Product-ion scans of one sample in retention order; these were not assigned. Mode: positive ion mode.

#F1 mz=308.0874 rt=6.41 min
Abundant: 158.976	160.973
Less abundant: 129.069	159.981	162.970	277.035
Low abundance: 84.950	135.037	161.972	278.039

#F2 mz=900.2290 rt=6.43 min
Abundant: 120.080	129.102	136.075	159.091	213.086	226.118
Less abundant: 110.071	150.057	187.142	411.722

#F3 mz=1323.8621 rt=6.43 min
Abundant: 120.080	129.102	159.089	185.160	187.109	215.100	228.172	243.133	261.156	354.169

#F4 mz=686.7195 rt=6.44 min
Abundant: 110.074	120.081	129.102	132.081	136.075
Less abundant: 102.056	129.065	159.081	185.099	187.109

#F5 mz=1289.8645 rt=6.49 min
Abundant: 110.070	120.080	129.103	136.075	183.112	215.104	228.169	326.135	356.228	390.200

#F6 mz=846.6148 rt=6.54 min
Abundant: 120.080	129.102	136.076	166.061	166.086	237.134	253.117
Less abundant: 159.090	209.140	350.219

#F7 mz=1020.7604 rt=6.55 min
Abundant: 120.080	129.101	216.098	259.105	716.443	824.011
Less abundant: 136.075	277.116	716.941	823.508

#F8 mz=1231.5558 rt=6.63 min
Abundant: 110.073	120.082	129.103	136.077	141.105	240.100	284.126	369.215	397.208	684.876

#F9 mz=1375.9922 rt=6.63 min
Abundant: 110.072	120.081	121.083	129.102	136.077	157.131	185.131	240.097	284.126	974.528

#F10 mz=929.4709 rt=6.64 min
Abundant: 110.072	120.082	129.104	130.065	136.077	159.093
Less abundant: 160.097	183.152	211.150	813.111

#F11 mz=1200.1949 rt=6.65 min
Abundant: 110.074	120.082	129.104	136.077	159.093	183.150	284.126	684.872
Less abundant: 191.119	298.179

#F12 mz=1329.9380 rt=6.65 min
Abundant: 110.073	120.081	129.104	136.077	284.129	369.217	731.159	950.503	973.869
Less abundant: 240.103

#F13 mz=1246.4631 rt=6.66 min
Abundant: 120.082	129.104	136.078	143.120	189.127	201.126	203.106	226.156	284.127	875.464

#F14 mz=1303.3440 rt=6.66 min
Abundant: 110.072	120.082	129.105	136.077	183.153	189.125	191.119	219.120	245.080	284.126

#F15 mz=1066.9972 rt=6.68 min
Abundant: 110.071	120.079	129.102	130.065	136.075	159.091	183.151	500.235	812.767	813.105

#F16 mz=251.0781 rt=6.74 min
Abundant: 149.025
Less abundant: 121.027	166.979	176.017	177.058	186.008	193.999	195.014	203.003	204.025

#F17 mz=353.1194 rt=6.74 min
Abundant: 149.025	186.010	195.015	204.021
Less abundant: 130.011	139.017	167.999	177.005	223.046	251.026

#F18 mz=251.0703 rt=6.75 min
Abundant: 149.021	150.025
Less abundant: 93.987	111.996	115.959	130.008	149.055	195.008	202.996	207.031

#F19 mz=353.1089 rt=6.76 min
Abundant: 149.021	186.004	195.010	204.015
Less abundant: 130.007	139.013	167.994	176.999	223.042	269.030

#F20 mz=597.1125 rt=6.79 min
Abundant: 281.044	299.054
Less abundant: 233.007	251.016	269.030	317.070
Low abundance: 177.055	243.052	282.048	393.040

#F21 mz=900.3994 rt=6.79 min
Abundant: 110.070	120.078	129.100	136.073	159.089	173.125	201.120	217.129	245.121
Less abundant: 400.155

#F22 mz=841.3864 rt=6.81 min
Abundant: 110.071	120.080	129.102	136.076	159.087
Less abundant: 173.128	201.122	216.099	226.118	240.131

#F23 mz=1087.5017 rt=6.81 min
Abundant: 120.081	129.102	216.099	356.147	477.246	716.940	823.509	840.379	889.525	1047.099

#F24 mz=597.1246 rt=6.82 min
Abundant: 269.032	281.049	299.060
Less abundant: 187.077	245.079	270.040	300.069	317.068	375.036	393.048

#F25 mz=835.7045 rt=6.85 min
Abundant: 110.071	120.080	129.102	136.075	173.127	201.123
Less abundant: 159.088	187.073	216.098	240.134

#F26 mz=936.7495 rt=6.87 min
Abundant: 110.072	120.080	129.102	136.075	159.090	171.111	237.134
Less abundant: 130.063	201.122	284.123

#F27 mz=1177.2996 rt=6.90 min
Abundant: 120.081	129.102	136.075	138.054	185.091	216.096	716.441	823.505	1047.086	1047.597

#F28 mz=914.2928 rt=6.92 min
Abundant: 110.071	120.081	129.102	136.075	159.091
Less abundant: 197.129	208.112	231.107	242.149	249.121

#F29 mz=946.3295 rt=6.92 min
Abundant: 120.080	121.085	129.102	136.075
Less abundant: 110.071	173.129	181.059	198.088	216.096	286.137

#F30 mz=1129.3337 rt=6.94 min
Abundant: 110.074	120.081	129.103	235.108	244.095	246.111	357.144	470.231
Less abundant: 229.089	442.234

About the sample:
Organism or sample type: Homo sapiens
MS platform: maXis
Run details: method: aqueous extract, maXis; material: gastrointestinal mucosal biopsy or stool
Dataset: Human dataset
MassIVE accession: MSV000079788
